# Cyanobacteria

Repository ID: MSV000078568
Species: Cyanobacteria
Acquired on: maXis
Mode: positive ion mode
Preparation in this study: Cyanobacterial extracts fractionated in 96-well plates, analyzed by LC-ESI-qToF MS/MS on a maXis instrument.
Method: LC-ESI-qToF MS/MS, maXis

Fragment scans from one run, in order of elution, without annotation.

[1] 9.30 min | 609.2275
{(135.004, 31); (215.109, 32); (223.104, 31); (294.278, 34); (310.198, 31); (328.233, 38); (407.220, 34); (423.237, 30); (461.236, 30); (465.224, 42); (474.962, 34); (479.254, 31); (493.286, 32); (498.884, 31); (522.300, 50); (522.660, 34); (581.309, 100); (605.397, 31)}

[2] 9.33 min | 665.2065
{(309.105, 25); (473.231, 14); (504.089, 8); (515.228, 13); (533.256, 11); (561.285, 85); (562.290, 21); (563.293, 20); (574.286, 15); (575.298, 19); (576.306, 10); (589.279, 100); (590.282, 61); (591.295, 51); (592.304, 20); (601.280, 20); (602.282, 18); (663.517, 8)}

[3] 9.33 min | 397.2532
{(147.059, 76); (186.136, 88); (187.057, 71); (197.971, 71); (201.159, 74); (256.023, 73); (256.173, 68); (262.928, 91); (310.170, 65); (310.313, 71); (315.304, 74); (335.191, 67); (353.285, 67); (354.302, 64); (357.142, 100); (359.265, 91); (367.192, 82); (383.296, 58)}

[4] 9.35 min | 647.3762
{(128.071, 22); (226.958, 4); (241.120, 26); (242.124, 7); (269.110, 4); (287.125, 100); (288.128, 19); (289.128, 5); (295.290, 3); (319.219, 3); (408.259, 3); (467.310, 21); (468.320, 7); (469.308, 4); (512.845, 3); (558.421, 3); (645.418, 4); (647.378, 4)}

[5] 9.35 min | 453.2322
{(95.088, 55); (140.068, 62); (154.076, 73); (287.025, 75); (289.133, 59); (304.904, 56); (385.236, 61); (390.224, 77); (395.331, 55); (412.961, 59); (413.256, 59); (419.139, 66); (420.260, 73); (450.260, 75); (450.294, 56); (450.345, 66); (451.213, 81); (451.294, 100)}

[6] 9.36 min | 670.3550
{(225.124, 7); (309.106, 100); (310.110, 29); (311.291, 7); (457.329, 8); (489.293, 24); (490.289, 16); (562.287, 15); (563.285, 19); (590.284, 24); (591.282, 23); (592.291, 17); (593.297, 9); (603.286, 13); (666.339, 38); (667.335, 54); (668.342, 23); (668.387, 8)}

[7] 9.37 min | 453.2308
{(97.103, 76); (116.051, 73); (127.150, 79); (128.141, 78); (150.028, 63); (161.930, 67); (276.179, 100); (315.160, 61); (352.195, 72); (384.179, 78); (385.271, 66); (386.988, 69); (387.250, 75); (420.256, 66); (437.361, 66); (451.211, 82); (451.294, 66); (451.706, 69)}

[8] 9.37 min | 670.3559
{(161.068, 7); (226.951, 6); (283.265, 8); (309.106, 100); (310.108, 22); (311.300, 6); (349.254, 7); (489.292, 20); (490.302, 15); (516.249, 6); (561.294, 6); (562.288, 10); (563.292, 8); (590.285, 17); (591.290, 12); (629.819, 6); (666.336, 33); (667.340, 26)}

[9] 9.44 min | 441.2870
{(119.095, 64); (121.113, 51); (135.078, 57); (149.098, 85); (164.121, 52); (178.180, 60); (189.165, 100); (191.185, 74); (202.171, 62); (233.184, 71); (235.167, 98); (247.204, 55); (283.171, 56); (287.238, 81); (315.262, 50); (389.246, 50); (425.385, 87); (434.428, 53)}

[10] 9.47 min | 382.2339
{(119.089, 49); (133.099, 67); (159.114, 57); (204.993, 58); (205.121, 51); (225.112, 100); (227.060, 50); (240.205, 61); (252.874, 64); (306.156, 61); (311.198, 60); (338.354, 61); (339.816, 50); (380.062, 56); (380.229, 51); (380.311, 72); (380.345, 65)}

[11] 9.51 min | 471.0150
{(116.053, 41); (125.093, 8); (128.145, 14); (129.145, 8); (141.123, 8); (172.115, 100); (173.119, 14); (241.236, 8); (276.159, 8); (286.037, 18); (305.102, 8); (356.055, 11); (395.156, 15); (426.225, 8); (467.830, 12); (468.271, 10); (469.293, 30); (469.384, 11)}

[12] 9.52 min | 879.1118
{(172.114, 12); (173.119, 3); (286.034, 3); (288.031, 3); (471.104, 100); (472.107, 27); (473.102, 66); (474.103, 14); (475.097, 6)}

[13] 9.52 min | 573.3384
{(95.084, 50); (123.118, 52); (125.093, 48); (184.089, 49); (266.197, 53); (288.926, 72); (294.937, 52); (413.365, 56); (419.190, 66); (420.237, 55); (437.885, 100); (475.232, 53); (476.200, 48); (521.288, 72); (531.241, 70); (538.327, 62); (549.279, 72); (571.104, 48)}

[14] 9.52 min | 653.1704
{(421.246, 28); (422.243, 30); (465.223, 54); (503.240, 48); (504.245, 37); (521.288, 97); (537.250, 27); (549.279, 66); (550.287, 48); (552.261, 24); (566.287, 100); (567.294, 58); (575.254, 25); (593.277, 24); (609.302, 38); (620.411, 35); (635.279, 35); (636.296, 33)}

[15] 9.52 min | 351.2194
{(141.062, 18); (215.040, 12); (229.197, 13); (259.250, 15); (291.183, 14); (295.286, 11); (318.670, 13); (331.214, 13); (331.298, 12); (348.325, 11); (349.182, 100); (349.231, 15)}

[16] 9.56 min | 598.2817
{(177.110, 24); (226.952, 45); (228.024, 25); (243.939, 32); (252.198, 25); (302.148, 25); (302.224, 25); (332.193, 24); (372.062, 27); (418.214, 30); (453.373, 31); (461.272, 43); (463.174, 25); (572.998, 31); (595.384, 100); (595.434, 50); (595.915, 42); (596.382, 54)}

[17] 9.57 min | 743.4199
{(145.120, 65); (188.126, 71); (226.950, 100); (241.125, 78); (249.186, 60); (336.932, 78); (361.256, 55); (361.298, 62); (362.925, 62); (371.073, 68); (373.242, 58); (380.299, 65); (430.921, 54); (443.303, 54); (456.276, 68); (510.220, 54); (595.858, 62); (708.996, 63)}

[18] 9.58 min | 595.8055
{(107.083, 80); (287.254, 85); (331.247, 77); (336.947, 100); (343.226, 75); (355.117, 77); (357.228, 80); (358.267, 85); (399.262, 75); (441.298, 73); (499.302, 75); (517.347, 73); (531.419, 73); (538.244, 73); (566.912, 73); (574.347, 78); (587.396, 95); (593.362, 70)}

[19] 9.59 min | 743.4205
{(226.951, 100); (231.193, 36); (264.923, 37); (291.126, 37); (336.939, 47); (354.334, 37); (361.284, 41); (362.921, 52); (363.290, 38); (385.240, 39); (435.162, 37); (445.245, 35); (449.142, 37); (472.897, 36); (474.681, 43); (608.879, 53); (698.875, 39); (743.428, 56)}

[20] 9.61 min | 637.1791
{(226.952, 19); (407.226, 22); (430.914, 25); (459.217, 15); (473.227, 18); (477.228, 19); (486.206, 23); (503.241, 18); (504.235, 22); (549.285, 22); (550.282, 20); (559.269, 100); (560.278, 57); (561.274, 18); (587.265, 28); (588.269, 26); (591.293, 15); (619.287, 39)}

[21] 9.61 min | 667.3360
{(136.109, 26); (150.053, 23); (158.966, 28); (263.099, 100); (264.100, 24); (269.993, 23); (311.295, 33); (353.084, 26); (362.278, 23); (444.284, 42); (444.708, 25); (487.272, 32); (534.893, 23); (537.345, 27); (599.103, 23); (600.180, 23); (619.731, 27); (665.342, 41)}

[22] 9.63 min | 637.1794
{(421.233, 8); (459.218, 9); (473.231, 12); (486.205, 8); (487.248, 8); (503.244, 8); (504.246, 8); (531.240, 7); (549.283, 13); (559.269, 100); (560.273, 29); (561.275, 8); (577.275, 10); (578.291, 8); (587.264, 25); (588.261, 17); (619.289, 52); (620.291, 22)}

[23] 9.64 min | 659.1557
{(271.094, 37); (324.226, 60); (377.093, 38); (445.300, 39); (456.841, 38); (555.261, 37); (599.267, 42); (600.262, 100); (626.936, 40); (627.257, 71); (627.318, 66); (628.259, 49); (641.271, 37); (642.277, 68); (642.356, 40); (643.269, 42); (656.469, 46); (657.354, 40)}

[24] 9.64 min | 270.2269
{(132.989, 64); (135.011, 98); (147.956, 64); (153.073, 76); (159.127, 100); (182.092, 75); (189.995, 65); (202.888, 67); (270.229, 71)}

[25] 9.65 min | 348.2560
{(160.138, 79); (161.078, 92); (170.104, 96); (198.973, 87); (218.173, 100); (227.199, 87); (262.896, 73); (301.153, 75); (333.272, 79); (346.119, 77); (346.245, 98); (346.317, 67); (348.255, 92)}

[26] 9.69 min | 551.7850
{(146.069, 51); (175.119, 64); (282.318, 48); (330.234, 44); (336.257, 46); (350.192, 60); (417.237, 87); (420.228, 43); (481.257, 92); (481.288, 46); (485.365, 45); (486.926, 51); (493.371, 43); (515.453, 50); (518.861, 59); (544.380, 100); (544.881, 45); (549.928, 63)}

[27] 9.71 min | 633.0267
{(158.965, 44); (226.951, 100); (316.200, 24); (353.144, 25); (354.185, 27); (362.925, 71); (373.102, 33); (430.913, 98); (498.904, 48); (566.895, 23); (591.297, 29); (597.352, 23); (599.396, 25); (606.820, 23); (629.424, 28); (631.279, 29); (631.365, 31); (631.443, 38)}

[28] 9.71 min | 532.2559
{(160.122, 49); (173.157, 53); (198.953, 56); (254.142, 61); (283.262, 53); (327.933, 52); (333.195, 54); (342.228, 55); (362.917, 54); (395.724, 60); (449.067, 66); (465.213, 51); (506.739, 49); (521.359, 57); (529.302, 79); (529.404, 87); (529.884, 100); (530.397, 71)}

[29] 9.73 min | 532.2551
{(119.087, 46); (144.075, 51); (147.112, 43); (177.115, 95); (188.102, 42); (243.148, 41); (329.234, 40); (403.150, 54); (463.183, 41); (495.350, 43); (521.368, 84); (521.870, 88); (525.305, 46); (529.414, 86); (529.829, 93); (529.878, 51); (530.326, 100); (530.390, 41)}

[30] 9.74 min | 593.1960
{(169.104, 51); (193.099, 51); (220.943, 54); (234.053, 44); (281.300, 48); (324.922, 44); (334.184, 43); (409.246, 47); (421.205, 68); (435.220, 69); (537.291, 83); (538.295, 84); (564.279, 54); (565.282, 97); (566.338, 100); (573.419, 59); (591.390, 54); (591.491, 66)}

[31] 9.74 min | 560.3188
{(89.034, 42); (136.080, 36); (148.125, 41); (153.036, 72); (158.969, 49); (166.050, 100); (167.066, 38); (230.193, 41); (243.111, 44); (289.089, 47); (307.101, 46); (333.229, 60); (334.243, 39); (362.224, 62); (412.275, 48); (417.292, 38); (418.324, 41); (434.325, 46)}

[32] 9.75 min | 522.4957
{(111.091, 81); (166.085, 66); (226.953, 90); (268.303, 81); (270.314, 90); (338.832, 62); (381.003, 88); (408.981, 68); (447.302, 66); (455.280, 64); (503.334, 69); (517.309, 79); (519.322, 65); (519.392, 90); (520.329, 100); (520.389, 62); (520.431, 91); (520.586, 84)}

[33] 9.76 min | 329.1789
{(176.000, 29); (198.025, 24); (227.196, 25); (240.262, 26); (243.130, 27); (249.262, 27); (255.124, 24); (255.242, 26); (285.278, 21); (286.204, 25); (286.282, 100); (286.315, 22); (313.077, 27); (313.238, 21); (326.354, 26); (326.762, 27); (327.233, 21); (327.392, 24)}

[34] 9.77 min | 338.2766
{(116.116, 10); (152.011, 10); (173.173, 15); (191.147, 12); (213.111, 12); (249.089, 9); (256.264, 100); (257.265, 29); (265.994, 9); (270.979, 18); (273.343, 14); (283.194, 16); (295.229, 13); (303.305, 15); (309.758, 15); (318.253, 11); (336.185, 11); (336.229, 10)}

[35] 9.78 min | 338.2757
{(102.094, 8); (130.120, 7); (170.115, 8); (201.007, 6); (226.953, 7); (238.872, 9); (251.100, 8); (256.263, 100); (257.268, 22); (279.151, 6); (299.164, 6); (300.211, 9); (301.081, 7); (301.146, 7); (320.963, 8); (323.253, 7); (335.193, 7); (336.338, 9)}

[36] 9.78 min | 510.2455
{(173.077, 12); (176.060, 7); (176.102, 7); (226.946, 7); (298.166, 7); (373.239, 7); (381.193, 6); (419.095, 7); (428.336, 8); (470.324, 7); (471.108, 6); (481.255, 9); (499.865, 7); (504.815, 7); (507.327, 10); (508.293, 7); (508.327, 10); (508.580, 100)}

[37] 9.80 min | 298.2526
{(98.104, 38); (125.096, 43); (129.990, 38); (144.101, 53); (184.888, 59); (185.897, 50); (195.062, 38); (198.148, 38); (227.952, 43); (228.060, 45); (229.218, 100); (247.223, 40); (257.245, 68); (258.280, 47); (279.170, 38); (283.178, 40); (296.145, 44); (296.224, 42)}

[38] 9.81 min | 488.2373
{(149.061, 44); (153.097, 75); (164.149, 56); (208.139, 59); (210.120, 62); (221.135, 45); (245.845, 47); (265.163, 52); (332.951, 57); (361.116, 47); (415.229, 51); (428.142, 46); (429.262, 48); (431.314, 54); (464.260, 60); (477.336, 100); (485.346, 52); (486.295, 57)}

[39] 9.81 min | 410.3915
{(57.011, 27); (122.098, 19); (172.114, 38); (172.137, 20); (173.118, 21); (179.971, 33); (208.947, 25); (257.219, 21); (273.194, 21); (342.235, 19); (352.282, 20); (352.344, 21); (371.158, 100); (371.710, 23); (372.170, 20); (393.348, 22); (407.407, 37); (408.452, 20)}

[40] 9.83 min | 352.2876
{(58.090, 47); (137.131, 43); (141.102, 58); (169.972, 43); (180.979, 47); (184.168, 44); (218.866, 39); (224.203, 34); (227.100, 37); (240.231, 46); (249.186, 45); (295.282, 31); (313.284, 36); (313.774, 38); (335.288, 40); (336.250, 48); (350.186, 100); (350.267, 48)}

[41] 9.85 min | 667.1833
{(422.244, 30); (451.212, 34); (465.227, 50); (492.216, 33); (503.242, 54); (504.250, 41); (505.250, 27); (521.291, 31); (549.280, 79); (550.289, 34); (551.262, 30); (565.284, 30); (566.287, 100); (567.293, 37); (575.259, 35); (576.260, 29); (593.276, 32); (649.304, 47)}

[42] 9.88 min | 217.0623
{(132.084, 100); (183.060, 97)}

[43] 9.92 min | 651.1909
{(285.942, 22); (311.926, 25); (421.248, 29); (447.898, 41); (473.230, 25); (477.085, 23); (478.241, 22); (485.236, 24); (499.207, 24); (503.241, 37); (550.292, 31); (559.271, 87); (560.275, 100); (561.279, 23); (579.291, 44); (588.261, 22); (633.306, 42); (649.430, 44)}

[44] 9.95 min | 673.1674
{(265.965, 56); (283.205, 35); (346.235, 35); (442.254, 35); (499.193, 39); (511.243, 42); (538.225, 54); (554.231, 61); (583.273, 40); (599.259, 79); (600.269, 100); (601.273, 59); (602.287, 39); (627.256, 61); (628.249, 60); (646.925, 42); (652.703, 35); (655.289, 38)}

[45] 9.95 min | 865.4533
{(135.074, 79); (196.048, 79); (217.107, 100); (221.142, 91); (226.947, 90); (239.094, 83); (320.864, 79); (422.099, 83); (430.917, 86); (453.888, 81); (475.377, 95); (475.857, 97); (480.561, 79); (552.116, 97); (600.262, 98); (638.279, 81); (863.524, 93); (865.464, 83)}

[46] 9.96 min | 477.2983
{(118.970, 41); (137.061, 36); (157.073, 50); (165.055, 38); (237.147, 37); (252.104, 46); (289.699, 50); (307.224, 44); (356.173, 37); (372.256, 40); (444.303, 41); (453.451, 49); (461.380, 37); (474.336, 50); (475.103, 100); (475.322, 62); (475.376, 71); (475.408, 59)}

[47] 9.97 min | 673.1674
{(226.953, 30); (261.196, 21); (265.959, 31); (514.255, 21); (521.191, 25); (526.188, 21); (537.229, 37); (561.280, 24); (583.270, 33); (599.265, 100); (600.261, 56); (601.280, 56); (627.254, 85); (628.258, 27); (655.287, 29); (656.285, 22); (670.443, 32); (671.397, 22)}

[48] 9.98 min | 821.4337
{(226.947, 100); (229.122, 43); (241.191, 48); (283.272, 42); (314.109, 49); (342.265, 48); (351.158, 44); (431.172, 44); (479.189, 49); (482.108, 53); (522.581, 83); (536.285, 50); (568.284, 54); (674.302, 60); (711.549, 45); (717.214, 44); (785.005, 45); (817.637, 56)}

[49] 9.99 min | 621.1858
{(431.196, 14); (447.214, 14); (459.220, 16); (460.221, 18); (461.234, 27); (462.234, 20); (487.246, 14); (505.230, 19); (533.243, 15); (547.275, 13); (549.275, 19); (561.284, 100); (562.287, 54); (575.266, 13); (593.274, 37); (594.280, 25); (619.356, 13); (619.400, 14)}

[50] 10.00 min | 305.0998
{(123.116, 58); (126.095, 100); (158.969, 87); (179.179, 92); (184.198, 62); (213.238, 67); (245.123, 67); (257.048, 65); (303.104, 60)}

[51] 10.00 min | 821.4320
{(133.085, 67); (157.138, 67); (226.954, 73); (227.952, 67); (242.925, 66); (292.939, 70); (316.229, 67); (329.259, 83); (362.920, 72); (399.200, 81); (433.173, 67); (445.100, 89); (480.554, 67); (530.912, 70); (619.143, 64); (766.499, 81); (785.564, 100); (816.062, 64)}

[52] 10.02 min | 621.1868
{(431.186, 5); (447.215, 6); (459.215, 6); (460.223, 12); (461.229, 14); (462.235, 6); (473.233, 5); (474.238, 4); (487.248, 7); (505.221, 5); (533.253, 16); (547.269, 5); (561.285, 100); (562.288, 43); (563.292, 9); (575.264, 5); (593.275, 16); (594.278, 6)}

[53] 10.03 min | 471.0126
{(116.052, 44); (143.014, 33); (163.141, 34); (172.114, 98); (173.117, 100); (179.102, 36); (217.100, 33); (221.145, 33); (226.944, 38); (243.030, 33); (286.032, 33); (305.140, 44); (427.233, 48); (468.275, 33); (468.555, 33); (469.246, 34); (469.293, 89); (469.342, 71)}

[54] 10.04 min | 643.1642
{(123.118, 28); (172.111, 27); (173.078, 28); (268.962, 30); (283.252, 38); (285.198, 33); (285.228, 30); (305.987, 26); (349.192, 28); (442.860, 39); (471.111, 68); (472.099, 28); (503.229, 28); (639.404, 65); (640.416, 100); (640.467, 34); (640.586, 50); (643.172, 27)}

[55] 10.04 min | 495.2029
{(123.118, 30); (137.059, 35); (158.965, 72); (175.140, 28); (207.102, 24); (226.952, 100); (258.121, 26); (266.127, 31); (276.140, 30); (330.130, 25); (342.166, 31); (421.261, 27); (437.225, 33); (455.322, 27); (492.553, 42); (493.224, 48); (493.383, 32); (493.557, 39)}

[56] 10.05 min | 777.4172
{(226.949, 100); (230.151, 44); (232.979, 46); (245.144, 44); (300.961, 45); (366.900, 44); (386.202, 48); (386.247, 44); (389.239, 44); (393.292, 43); (413.266, 97); (420.882, 42); (443.262, 47); (572.943, 44); (643.293, 96); (748.534, 42); (774.520, 44); (774.854, 46)}

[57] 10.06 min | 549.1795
{(321.270, 39); (413.259, 87); (433.199, 39); (434.251, 68); (436.259, 43); (447.218, 72); (448.260, 39); (461.234, 70); (462.240, 48); (482.265, 42); (489.258, 37); (518.256, 40); (520.243, 35); (521.290, 100); (522.296, 72); (534.258, 36); (547.270, 89); (547.442, 37)}

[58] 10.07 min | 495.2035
{(90.977, 28); (113.962, 26); (158.969, 37); (172.109, 28); (226.952, 100); (294.947, 29); (360.317, 27); (360.347, 25); (414.274, 47); (457.312, 25); (458.402, 25); (463.263, 24); (463.293, 32); (481.349, 23); (492.127, 25); (492.233, 27); (493.279, 23); (493.314, 34)}

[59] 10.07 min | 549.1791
{(215.094, 18); (253.176, 18); (344.888, 17); (405.207, 27); (413.271, 23); (433.209, 22); (434.241, 32); (435.252, 91); (436.255, 16); (447.214, 100); (461.233, 49); (463.253, 18); (490.270, 21); (506.261, 20); (520.249, 28); (521.289, 86); (522.294, 41); (547.323, 23)}

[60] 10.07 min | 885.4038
{(226.946, 16); (413.266, 31); (414.265, 20); (419.279, 8); (435.180, 9); (473.100, 9); (474.117, 12); (491.289, 8); (492.317, 8); (494.576, 21); (495.301, 100); (496.305, 41); (497.303, 13); (498.302, 12); (815.502, 10); (822.591, 10); (882.546, 9); (883.609, 11)}
